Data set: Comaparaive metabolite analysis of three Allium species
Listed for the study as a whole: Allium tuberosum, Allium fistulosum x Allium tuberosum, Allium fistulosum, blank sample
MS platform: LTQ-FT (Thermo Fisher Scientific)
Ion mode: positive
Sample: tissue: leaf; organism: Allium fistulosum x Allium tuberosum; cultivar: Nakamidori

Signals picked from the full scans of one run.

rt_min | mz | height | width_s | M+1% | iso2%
11.86 | 767.244 | 6.6e4 | 6 | - | -
11.86 | 173.128 | 5.1e4 | 15 | - | -
11.86 | 540.946 | 2.0e4 | 11 | - | -
11.92 | 539.621 | 1.4e4 | 9 | - | -
11.95 | 235.180 | 9.3e4 | 18 | - | -
11.98 | 182.985 | 1.5e4 | 29 | - | -
11.98 | 376.042 | 1.5e4 | 71 | - | -
11.98 | 269.810 | 1.4e4 | 22 | - | -
12.01 | 539.627 | 1.4e4 | 9 | - | -
12.07 | 208.064 | 8.0e4 | 9 | - | -
12.07 | 274.006 | 4.8e4 | 11 | - | -
12.07 | 253.128 | 4.0e4 | 7 | - | -
12.07 | 270.155 | 2.9e4 | 12 | - | -
12.07 | 236.184 | 1.9e4 | 111 | - | -
12.10 | 359.750 | 1.7e4 | 31 | - | -
12.13 | 224.012 | 4.3e4 | 22 | - | -
12.22 | 227.983 | 1.7e4 | 18 | - | -
12.25 | 195.088 | 2.5e4 | 34 | - | -
12.28 | 235.180 | 1.0e5 | 25 | - | -
12.28 | 796.269 | 1.4e4 | 15 | - | -
12.37 | 182.081 | 6.5e4 | 5 | - | -
12.37 | 173.129 | 4.2e4 | 12 | - | -
12.37 | 912.353 | 3.5e4 | 10 | - | -
12.37 | 380.300 | 3.4e4 | 12 | - | -
12.37 | 173.127 | 3.4e4 | 10 | - | -
12.37 | 173.126 | 2.6e4 | 10 | - | -
12.40 | 132.102 | 4.7e4 | 12 | - | -
12.40 | 223.109 | 1.6e4 | 9 | - | -
12.43 | 224.011 | 4.2e4 | 16 | - | -
12.45 | 582.206 | 1.6e4 | 63 | - | -
12.48 | 812.417 | 1.5e4 | 54 | - | -
12.51 | 798.285 | 3.5e4 | 22 | 51 | -
12.51 | 810.432 | 1.8e4 | 34 | - | -
12.51 | 612.207 | 1.7e4 | 23 | - | -
12.55 | 610.210 | 1.4e4 | 45 | - | -
12.58 | 781.259 | 6.8e4 | 25 | 39 | -
12.61 | 294.264 | 1.7e4 | 18 | - | -
12.61 | 389.111 | 1.7e4 | 46 | - | -
12.61 | 418.092 | 1.6e4 | 13 | - | -
12.67 | 227.983 | 1.6e4 | 15 | - | -
12.70 | 173.128 | 6.8e4 | 18 | - | -
12.70 | 253.128 | 2.0e4 | 11 | - | -
12.73 | 284.099 | 9.3e4 | 7 | - | -
12.76 | 179.118 | 6.3e4 | 9 | - | -
12.76 | 910.338 | 3.8e4 | 14 | - | -
12.79 | 132.102 | 4.0e4 | 9 | - | -
12.82 | 912.352 | 4.1e4 | 9 | - | -
12.82 | 380.300 | 3.6e4 | 11 | - | -
12.85 | 811.377 | 1.8e4 | 22 | - | -
12.85 | 810.447 | 1.4e4 | 36 | - | -
12.91 | 274.006 | 5.9e4 | 33 | - | -
12.91 | 508.188 | 1.5e4 | 33 | - | -
12.94 | 195.088 | 2.3e4 | 37 | - | -
13.09 | 796.270 | 6.1e4 | 17 | 38 | -
13.09 | 224.012 | 4.9e4 | 48 | - | -
13.09 | 779.244 | 4.6e4 | 13 | - | -
13.09 | 294.264 | 2.4e4 | 52 | - | -
13.13 | 798.287 | 9.9e4 | 8 | - | -
13.19 | 253.128 | 1.5e4 | 9 | - | -
13.22 | 274.006 | 6.7e4 | 32 | - | -
13.22 | 268.061 | 1.6e4 | 32 | - | -
13.25 | 249.206 | 3.4e4 | 81 | - | -
13.28 | 380.032 | 6.0e4 | 51 | - | -
13.28 | 541.280 | 1.7e4 | 9 | - | -
13.34 | 282.154 | 2.9e4 | 8 | - | -
13.34 | 295.138 | 1.5e4 | 8 | - | -
13.39 | 206.048 | 4.6e4 | 5 | - | -
13.42 | 142.097 | 1.9e4 | 8 | - | -
13.42 | 198.185 | 1.4e4 | 18 | - | -
13.45 | 432.223 | 3.0e4 | 15 | - | -
13.45 | 168.102 | 2.6e4 | 19 | - | -
13.45 | 227.983 | 2.0e4 | 49 | - | -
13.48 | 373.142 | 5.1e4 | 11 | - | -
13.48 | 209.128 | 2.5e4 | 20 | - | -
13.48 | 470.356 | 1.5e4 | 110 | - | -
13.50 | 282.155 | 8.3e4 | 11 | - | -
13.50 | 346.999 | 5.8e4 | 11 | - | -
13.50 | 465.008 | 2.8e4 | 8 | - | -
13.53 | 300.994 | 3.8e4 | 16 | - | -
13.53 | 342.020 | 2.9e4 | 15 | - | -
13.53 | 142.097 | 2.2e4 | 21 | - | -
13.53 | 450.233 | 2.0e4 | 15 | - | -
13.58 | 274.006 | 6.4e4 | 15 | - | -
13.61 | 389.111 | 1.4e4 | 95 | - | -
13.69 | 265.128 | 3.7e4 | 8 | - | -
13.69 | 200.562 | 3.0e4 | 8 | - | -
13.72 | 310.186 | 3.3e4 | 8 | - | -
13.72 | 300.165 | 3.1e4 | 8 | - | -
13.72 | 266.232 | 3.1e4 | 80 | - | -
13.72 | 328.196 | 2.2e4 | 8 | - | -
13.75 | 334.149 | 6.7e4 | 8 | - | -
13.75 | 810.432 | 2.4e4 | 25 | - | -
13.78 | 300.994 | 3.7e4 | 11 | - | -
13.78 | 198.185 | 1.7e4 | 12 | - | -
13.81 | 206.048 | 9.6e4 | 7 | - | -
13.81 | 274.006 | 6.2e4 | 11 | - | -
13.81 | 346.999 | 4.1e4 | 10 | - | -
13.81 | 342.020 | 2.8e4 | 8 | - | -
13.81 | 814.321 | 2.7e4 | 10 | - | -
13.83 | 209.128 | 7.6e4 | 6 | - | -
13.83 | 373.142 | 6.3e4 | 6 | - | -
13.83 | 168.102 | 5.4e4 | 5 | - | -
13.83 | 394.339 | 1.4e4 | 8 | - | -
13.83 | 267.144 | 1.4e4 | 10 | - | -
13.86 | 168.102 | 6.2e4 | 5 | - | -
13.89 | 270.155 | 5.3e4 | 13 | - | -
13.89 | 253.128 | 4.8e4 | 10 | - | -
13.89 | 397.092 | 2.5e4 | 12 | - | -
13.98 | 274.006 | 6.8e4 | 27 | - | -
13.98 | 284.062 | 2.1e4 | 25 | - | -
14.00 | 423.100 | 3.2e4 | 12 | - | -
14.03 | 236.184 | 2.8e4 | 73 | - | -
14.03 | 142.097 | 2.3e4 | 20 | - | -
14.03 | 396.078 | 1.7e4 | 10 | - | -
14.06 | 253.128 | 3.3e4 | 17 | - | -
14.06 | 539.622 | 1.7e4 | 15 | - | -
14.09 | 286.128 | 3.2e4 | 7 | - | -
14.09 | 359.751 | 1.6e4 | 12 | - | -
14.12 | 818.410 | 1.5e4 | 42 | - | -
14.17 | 344.083 | 8.2e4 | 13 | - | -
14.20 | 266.232 | 2.7e4 | 6 | - | -
14.20 | 395.131 | 1.4e4 | 15 | - | -
14.25 | 398.085 | 2.2e4 | 10 | - | -
14.31 | 249.206 | 2.9e4 | 51 | - | -
14.33 | 142.097 | 3.0e4 | 28 | - | -
14.33 | 628.194 | 1.8e4 | 50 | - | -
14.33 | 810.891 | 1.6e4 | 10 | - | -
14.36 | 274.006 | 6.2e4 | 22 | - | -
14.39 | 394.127 | 8.3e4 | 10 | - | -
14.39 | 480.156 | 2.2e4 | 35 | - | -
14.44 | 198.185 | 1.4e4 | 26 | - | -
14.56 | 224.012 | 6.0e4 | 69 | - | -
14.56 | 469.353 | 4.2e4 | 108 | - | -
14.56 | 417.126 | 2.6e4 | 19 | - | -
14.59 | 540.946 | 3.0e4 | 57 | - | -
14.62 | 391.284 | 2.1e4 | 33 | - | -
14.64 | 207.112 | 8.3e4 | 5 | - | -
14.64 | 274.006 | 5.7e4 | 17 | 15 | -
14.64 | 810.373 | 3.6e4 | 251 | - | -
14.64 | 142.097 | 3.0e4 | 15 | - | -
14.64 | 227.983 | 2.2e4 | 44 | - | -
14.70 | 166.086 | 7.8e4 | 8 | - | -
14.70 | 306.999 | 3.2e4 | 58 | - | -
14.70 | 382.170 | 2.4e4 | 15 | - | -
14.73 | 611.286 | 2.9e4 | 128 | - | -
14.78 | 274.006 | 4.8e4 | 15 | - | -
14.78 | 1103.700 | 1.8e4 | 56 | - | -
14.81 | 208.116 | 3.4e4 | 8 | - | -
14.81 | 398.104 | 1.8e4 | 30 | - | -
14.83 | 376.028 | 1.8e4 | 61 | - | -
14.83 | 610.210 | 1.4e4 | 22 | - | -
14.89 | 207.110 | 6.7e4 | 8 | - | -
14.89 | 166.087 | 5.8e4 | 10 | - | -
14.89 | 166.085 | 4.4e4 | 12 | - | -
14.89 | 609.258 | 4.0e4 | 98 | - | -
14.89 | 414.284 | 3.9e4 | 10 | - | -
14.92 | 810.875 | 2.9e4 | 236 | - | -
14.92 | 611.167 | 1.8e4 | 38 | - | -
15.00 | 274.006 | 5.6e4 | 8 | - | -
15.00 | 195.087 | 1.9e4 | 13 | - | -
15.05 | 469.353 | 4.0e4 | 57 | - | -
15.05 | 396.089 | 1.8e4 | 20 | - | -
15.09 | 609.290 | 5.4e4 | 81 | - | -
15.09 | 224.012 | 4.3e4 | 8 | - | -
15.09 | 935.265 | 4.2e4 | 14 | 51 | -
15.09 | 249.206 | 3.3e4 | 16 | - | -
15.11 | 1146.750 | 1.7e4 | 19 | - | -
15.14 | 376.042 | 2.4e4 | 60 | - | -
15.14 | 494.085 | 2.1e4 | 8 | - | -
15.14 | 470.356 | 1.4e4 | 12 | - | -
15.17 | 142.097 | 4.3e4 | 33 | - | -
15.17 | 1119.722 | 2.4e4 | 96 | - | -
15.21 | 224.012 | 5.9e4 | 11 | - | -
15.21 | 251.061 | 2.4e4 | 15 | - | -
15.24 | 296.170 | 6.4e4 | 10 | - | -
15.24 | 354.065 | 3.8e4 | 7 | - | -
15.26 | 220.118 | 1.0e5 | 7 | - | -
15.26 | 573.189 | 8.3e4 | 9 | - | -
15.26 | 391.284 | 2.0e4 | 92 | - | -
15.26 | 578.310 | 1.8e4 | 17 | - | -
15.28 | 380.032 | 9.3e4 | 119 | - | -
15.31 | 376.106 | 2.4e4 | 20 | - | -
15.38 | 810.934 | 2.9e4 | 106 | - | -
15.40 | 224.012 | 6.2e4 | 22 | - | -
15.43 | 645.120 | 8.1e4 | 10 | - | -
15.43 | 152.020 | 6.7e4 | 7 | - | -
15.43 | 203.139 | 5.1e4 | 6 | - | -
15.43 | 142.097 | 3.3e4 | 28 | - | -
15.43 | 292.048 | 3.3e4 | 8 | - | -
15.43 | 1147.075 | 2.3e4 | 10 | - | -
15.43 | 610.294 | 1.7e4 | 43 | - | -
15.45 | 203.139 | 7.0e4 | 6 | - | -
15.45 | 249.206 | 2.9e4 | 9 | - | -
15.45 | 810.432 | 2.6e4 | 59 | - | -
15.45 | 810.949 | 1.8e4 | 33 | - | -
15.49 | 152.020 | 6.1e4 | 9 | - | -
15.49 | 609.289 | 5.0e4 | 10 | - | -
15.52 | 236.184 | 2.6e4 | 87 | - | -
15.52 | 444.079 | 2.2e4 | 6 | - | -
15.55 | 152.020 | 6.0e4 | 12 | - | -
15.57 | 376.043 | 1.9e4 | 10 | - | -
15.57 | 378.039 | 1.9e4 | 92 | - | -
15.57 | 227.982 | 1.7e4 | 8 | - | -
15.60 | 787.193 | 5.5e4 | 8 | - | -
15.60 | 789.209 | 5.3e4 | 7 | - | -
15.63 | 935.268 | 6.5e4 | 7 | 37 | -
15.66 | 873.139 | 8.5e4 | 21 | 33 | -
15.66 | 872.132 | 6.0e4 | 19 | - | -
15.66 | 249.206 | 4.9e4 | 37 | - | -
15.66 | 773.104 | 1.9e4 | 12 | - | -
15.66 | 992.174 | 1.6e4 | 26 | - | -
15.66 | 267.134 | 1.6e4 | 7 | - | -
15.68 | 799.178 | 4.8e4 | 10 | 83 | -
15.68 | 142.098 | 4.5e4 | 8 | - | -
15.68 | 826.126 | 4.0e4 | 19 | - | -
15.68 | 773.132 | 3.5e4 | 18 | - | -
15.68 | 195.088 | 2.7e4 | 29 | - | -
15.68 | 774.269 | 2.3e4 | 12 | - | -
15.71 | 1185.778 | 6.6e4 | 14 | - | -
15.71 | 1159.823 | 5.3e4 | 12 | - | -
15.71 | 377.041 | 4.1e4 | 213 | - | -
15.71 | 1160.324 | 3.6e4 | 9 | - | -
15.71 | 792.190 | 2.8e4 | 12 | - | -
15.71 | 224.186 | 2.2e4 | 25 | - | -
15.71 | 1186.320 | 2.1e4 | 14 | - | -
15.71 | 294.264 | 1.9e4 | 34 | - | -
15.74 | 379.038 | 6.5e4 | 41 | - | -
15.74 | 455.097 | 5.9e4 | 19 | 45 | -
15.74 | 800.661 | 5.1e4 | 14 | - | -
15.74 | 773.270 | 4.3e4 | 16 | 24 | -
15.74 | 554.177 | 4.3e4 | 16 | - | -
15.74 | 611.163 | 3.1e4 | 12 | - | -
15.74 | 799.667 | 2.7e4 | 12 | - | -
15.74 | 376.032 | 2.5e4 | 23 | - | -
15.74 | 773.303 | 1.9e4 | 9 | - | -
15.74 | 378.029 | 1.8e4 | 22 | - | -
15.77 | 480.157 | 2.3e4 | 44 | - | -
15.77 | 774.131 | 1.4e4 | 10 | - | -
15.80 | 1259.309 | 9.4e4 | 11 | 112 | -
15.80 | 920.258 | 6.1e4 | 14 | - | -
15.80 | 1232.351 | 6.0e4 | 9 | 96 | -
15.80 | 1159.322 | 4.2e4 | 12 | - | -
15.80 | 810.902 | 3.5e4 | 14 | - | -
15.80 | 381.036 | 2.9e4 | 9 | - | -
15.80 | 920.226 | 2.9e4 | 16 | 43 | -
15.80 | 628.196 | 2.3e4 | 11 | - | -
15.80 | 800.694 | 2.2e4 | 14 | - | -
15.80 | 1232.806 | 1.9e4 | 9 | - | -
15.80 | 802.181 | 1.9e4 | 11 | - | -
15.80 | 774.116 | 1.8e4 | 11 | - | -
15.83 | 266.233 | 4.8e4 | 52 | - | -
15.83 | 610.275 | 2.6e4 | 7 | - | -
15.86 | 919.298 | 7.0e4 | 16 | 47 | -
15.86 | 1019.198 | 5.2e4 | 13 | - | -
15.86 | 919.177 | 2.6e4 | 11 | - | -
15.86 | 873.185 | 2.3e4 | 16 | - | -
15.86 | 919.319 | 2.2e4 | 14 | - | -
15.92 | 540.612 | 4.3e4 | 30 | - | -
15.95 | 224.012 | 5.6e4 | 13 | - | -
15.95 | 297.057 | 2.8e4 | 15 | - | -
16.02 | 537.149 | 3.5e4 | 214 | - | -
16.05 | 284.207 | 3.0e4 | 11 | - | -
16.05 | 540.947 | 2.8e4 | 48 | - | -
16.05 | 586.136 | 2.2e4 | 9 | - | -
16.05 | 812.417 | 1.5e4 | 15 | - | -
16.08 | 256.175 | 1.7e4 | 9 | - | -
16.11 | 195.088 | 2.4e4 | 29 | - | -
16.14 | 224.012 | 5.1e4 | 7 | - | -
16.17 | 306.999 | 3.7e4 | 30 | - | -
16.17 | 609.259 | 3.3e4 | 19 | - | -
16.24 | 142.097 | 3.8e4 | 20 | - | -
16.27 | 224.012 | 6.6e4 | 42 | - | -
16.27 | 459.208 | 2.1e4 | 16 | - | -
16.30 | 558.585 | 1.6e4 | 20 | - | -
16.36 | 1052.236 | 6.4e4 | 7 | - | -
16.36 | 518.172 | 4.2e4 | 9 | - | -
16.36 | 274.007 | 3.9e4 | 16 | - | -
16.36 | 227.983 | 1.9e4 | 20 | - | -
16.36 | 912.123 | 1.6e4 | 11 | - | -
16.38 | 959.138 | 1.0e5 | 13 | 44 | 17
16.38 | 954.158 | 4.6e4 | 13 | - | -
16.38 | 886.173 | 4.3e4 | 7 | 74 | -
16.38 | 958.129 | 2.9e4 | 14 | - | -
16.38 | 420.095 | 2.5e4 | 14 | - | -
16.38 | 1078.172 | 2.5e4 | 13 | - | -
16.38 | 810.449 | 1.6e4 | 14 | - | -
16.41 | 298.097 | 4.8e4 | 7 | - | -
16.41 | 876.240 | 4.6e4 | 13 | - | -
16.41 | 859.133 | 2.8e4 | 13 | 47 | -
16.41 | 810.433 | 2.8e4 | 26 | - | -
16.41 | 231.064 | 2.4e4 | 13 | - | -
16.41 | 425.074 | 2.2e4 | 13 | - | -
16.44 | 342.176 | 4.5e4 | 14 | - | -
16.44 | 325.149 | 4.4e4 | 14 | - | -
16.44 | 142.097 | 4.1e4 | 22 | - | -
16.44 | 703.210 | 3.2e4 | 9 | - | -
16.44 | 236.184 | 3.0e4 | 37 | - | -
16.51 | 294.264 | 2.1e4 | 54 | - | -
16.54 | 224.012 | 5.4e4 | 21 | - | -
16.54 | 556.106 | 3.1e4 | 18 | - | -
16.54 | 493.155 | 2.5e4 | 15 | - | -
16.54 | 554.119 | 1.9e4 | 20 | - | -
16.63 | 329.134 | 9.0e4 | 11 | 15 | -
16.63 | 195.088 | 2.2e4 | 23 | - | -
16.66 | 224.544 | 2.1e4 | 11 | - | -
16.66 | 227.983 | 1.8e4 | 66 | - | -
16.66 | 965.965 | 1.6e4 | 8 | - | -
16.69 | 245.057 | 1.7e4 | 11 | - | -
16.69 | 818.912 | 1.6e4 | 18 | - | -
16.76 | 142.097 | 3.8e4 | 9 | - | -
16.76 | 378.025 | 1.6e4 | 114 | - | -
16.79 | 609.258 | 3.5e4 | 26 | 35 | -
16.81 | 810.875 | 3.1e4 | 63 | - | -
16.84 | 284.044 | 2.1e4 | 10 | - | -
16.84 | 558.919 | 1.6e4 | 28 | - | -
16.87 | 428.115 | 5.0e4 | 20 | - | -
16.87 | 274.006 | 3.9e4 | 30 | - | -
16.89 | 376.042 | 2.9e4 | 28 | - | -
16.89 | 444.098 | 2.1e4 | 14 | - | -
16.89 | 318.154 | 1.5e4 | 8 | - | -
16.92 | 307.168 | 7.2e4 | 8 | - | -
16.92 | 469.353 | 4.2e4 | 73 | 36 | -
16.92 | 540.946 | 3.2e4 | 17 | - | -
16.94 | 410.067 | 5.5e4 | 8 | - | -
16.94 | 236.184 | 3.4e4 | 16 | - | -
16.94 | 251.052 | 2.4e4 | 6 | - | -
16.97 | 1118.721 | 5.2e4 | 82 | - | -
16.97 | 611.287 | 3.4e4 | 181 | - | -
16.97 | 610.294 | 2.0e4 | 42 | - | -
16.97 | 558.585 | 1.4e4 | 30 | - | -
17.02 | 386.202 | 3.1e4 | 11 | - | -
17.02 | 369.175 | 2.1e4 | 7 | - | -
17.11 | 224.012 | 6.7e4 | 46 | - | -
17.11 | 205.097 | 5.6e4 | 6 | - | -
17.11 | 703.280 | 4.9e4 | 11 | - | -
17.11 | 399.617 | 2.9e4 | 9 | - | -
17.11 | 376.042 | 2.9e4 | 14 | - | -
17.11 | 302.123 | 2.1e4 | 14 | - | -
17.11 | 812.417 | 1.6e4 | 31 | - | -
17.14 | 720.307 | 6.0e4 | 11 | 29 | -
17.14 | 1495.697 | 1.6e4 | 12 | - | -
17.17 | 1081.302 | 7.8e4 | 9 | 52 | -
17.17 | 236.184 | 3.2e4 | 19 | - | -
17.17 | 609.259 | 3.1e4 | 19 | - | -
17.17 | 609.141 | 2.0e4 | 7 | - | -
17.17 | 644.124 | 1.9e4 | 7 | - | -
17.20 | 246.123 | 6.3e4 | 9 | - | -
17.20 | 336.150 | 5.5e4 | 10 | - | -
17.20 | 743.202 | 3.0e4 | 7 | - | -
17.20 | 195.088 | 2.0e4 | 19 | - | -
17.23 | 667.850 | 4.6e4 | 12 | 70 | -
17.23 | 142.097 | 3.9e4 | 17 | - | -
17.23 | 907.370 | 3.0e4 | 10 | - | -
17.25 | 810.950 | 1.5e4 | 54 | - | -
17.28 | 859.213 | 4.2e4 | 12 | - | -
17.28 | 387.104 | 3.2e4 | 10 | - | -
17.28 | 565.239 | 2.9e4 | 10 | - | -
17.31 | 573.265 | 4.7e4 | 7 | - | -
17.31 | 515.115 | 4.1e4 | 8 | - | -
17.34 | 376.032 | 1.4e4 | 20 | - | -
17.39 | 810.373 | 3.5e4 | 93 | - | -
17.42 | 386.202 | 2.7e4 | 12 | - | -
17.42 | 381.035 | 2.1e4 | 80 | - | -
17.42 | 390.126 | 2.0e4 | 14 | - | -
17.45 | 224.012 | 6.1e4 | 21 | - | -
17.47 | 554.175 | 2.4e4 | 22 | - | -
17.50 | 142.097 | 4.0e4 | 18 | - | -
17.50 | 302.020 | 1.4e4 | 70 | - | -
17.52 | 254.572 | 4.1e4 | 9 | - | -
17.52 | 331.102 | 3.5e4 | 11 | - | -
17.52 | 540.946 | 3.1e4 | 28 | - | -
17.52 | 331.139 | 3.1e4 | 11 | - | -
17.52 | 446.095 | 1.9e4 | 18 | - | -
17.55 | 348.165 | 6.7e4 | 12 | - | -
17.55 | 306.999 | 4.1e4 | 81 | - | -
17.55 | 431.063 | 2.5e4 | 9 | - | -
17.55 | 939.412 | 2.2e4 | 11 | - | -
17.55 | 1146.752 | 1.5e4 | 18 | - | -
17.60 | 378.176 | 9.8e4 | 15 | 19 | -
17.60 | 804.234 | 5.1e4 | 8 | - | -
17.60 | 444.083 | 4.1e4 | 15 | - | -
17.60 | 444.079 | 3.6e4 | 17 | - | -
17.60 | 194.030 | 3.4e4 | 6 | - | -
17.60 | 969.422 | 2.5e4 | 12 | - | -
17.60 | 444.103 | 2.2e4 | 18 | - | -
17.62 | 269.578 | 3.3e4 | 12 | - | -
17.62 | 266.232 | 3.2e4 | 21 | - | -
17.62 | 461.073 | 1.9e4 | 6 | - | -
17.65 | 477.160 | 3.2e4 | 14 | - | -
17.65 | 378.039 | 2.6e4 | 172 | - | -
17.68 | 224.012 | 5.9e4 | 23 | - | -
17.68 | 811.918 | 5.0e4 | 129 | - | -
17.68 | 142.097 | 4.2e4 | 9 | - | -
17.68 | 773.214 | 2.5e4 | 17 | - | -
17.70 | 810.399 | 4.8e4 | 32 | - | -
17.70 | 249.206 | 3.4e4 | 47 | - | -
17.70 | 810.433 | 3.4e4 | 114 | 86 | -
17.73 | 195.088 | 2.3e4 | 41 | - | -
17.73 | 878.235 | 2.1e4 | 6 | - | -
17.73 | 366.212 | 1.4e4 | 9 | - | -
